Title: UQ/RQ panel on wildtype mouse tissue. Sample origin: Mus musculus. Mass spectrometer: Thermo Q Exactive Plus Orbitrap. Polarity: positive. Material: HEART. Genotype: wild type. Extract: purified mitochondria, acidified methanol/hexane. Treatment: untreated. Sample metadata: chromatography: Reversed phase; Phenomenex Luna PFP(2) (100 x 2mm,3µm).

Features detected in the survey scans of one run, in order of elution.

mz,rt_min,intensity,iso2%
793.242,0.48,4.5e4,-
776.546,0.48,3.6e4,-
648.185,0.48,3.3e4,-
891.771,0.48,2.8e4,-
725.525,0.48,2.8e4,-
736.432,0.48,2.7e4,-
748.528,0.48,2.6e4,-
651.213,0.48,2.5e4,-
892.666,0.48,2.2e4,-
601.518,0.48,1.8e4,-
913.772,0.48,1.7e4,-
855.573,0.48,1.7e4,-
616.465,0.48,1.7e4,-
756.884,0.48,1.6e4,-
696.440,0.48,5.4e4,-
764.877,0.48,5.1e4,-
692.407,0.48,4.3e4,-
604.354,0.48,4.2e4,-
772.877,0.48,3.4e4,-
780.573,0.48,3.4e4,-
628.192,0.48,3.3e4,-
632.167,0.48,3.1e4,-
757.873,0.48,2.7e4,-
740.474,0.48,2.4e4,-
704.873,0.48,1.9e4,-
600.828,0.48,1.9e4,-
657.366,0.48,1.7e4,-
763.893,0.48,1.6e4,-
648.377,0.48,4.9e4,-
866.264,0.48,4.7e4,-
718.721,0.48,4.0e4,-
627.189,0.48,3.9e4,-
889.272,0.48,3.7e4,-
767.202,0.48,3.6e4,-
710.706,0.48,3.1e4,-
638.176,0.48,2.9e4,-
631.195,0.48,2.9e4,-
601.808,0.48,2.7e4,-
607.839,0.48,2.5e4,-
650.711,0.48,1.7e4,-
654.259,0.48,1.7e4,-
724.218,0.49,4.7e4,-
616.202,0.49,4.1e4,-
773.180,0.49,3.9e4,-
626.231,0.49,3.6e4,-
726.716,0.49,3.5e4,-
702.713,0.49,2.9e4,-
636.175,0.49,2.7e4,-
613.341,0.49,2.1e4,-
758.362,0.49,1.8e4,-
829.551,0.49,3.1e4,-
854.575,0.49,2.2e4,-
609.835,0.49,2.0e4,-
822.264,0.49,3.0e4,-
643.703,0.49,2.3e4,-
927.310,0.49,5.2e4,-
761.271,0.49,4.7e4,-
909.302,0.49,4.6e4,-
857.570,0.49,2.9e4,-
741.723,0.49,2.7e4,-
752.547,0.49,2.0e4,-
907.602,0.49,1.7e4,-
733.238,0.50,4.6e4,-
985.345,0.50,4.4e4,-
652.207,0.50,4.0e4,-
634.200,0.50,3.2e4,-
656.233,0.50,2.7e4,-
655.138,0.50,2.2e4,-
680.482,0.50,1.6e4,-
805.274,0.50,4.9e4,-
749.248,0.50,4.8e4,-
922.343,0.50,3.8e4,-
611.195,0.50,3.4e4,-
617.430,0.50,3.3e4,-
614.716,0.50,3.2e4,-
665.225,0.50,5.7e4,-
681.721,0.50,3.4e4,-
810.821,0.50,4.9e4,-
682.231,0.50,4.5e4,-
745.271,0.50,4.3e4,-
748.760,0.50,3.5e4,-
974.954,0.50,5.4e4,-
921.320,0.50,5.4e4,-
729.789,0.50,4.9e4,-
648.259,0.50,4.4e4,-
689.763,0.50,4.1e4,-
943.347,0.50,3.8e4,-
823.789,0.51,5.1e4,-
864.819,0.51,4.1e4,-
619.728,0.51,2.8e4,-
614.083,0.51,1.9e4,-
862.811,0.51,5.5e4,-
945.885,0.51,4.0e4,-
609.736,0.51,3.6e4,-
983.868,0.51,2.9e4,-
622.219,0.51,5.3e4,-
970.420,0.51,5.1e4,-
863.297,0.51,4.8e4,-
637.339,0.51,4.5e4,-
745.265,0.51,3.8e4,-
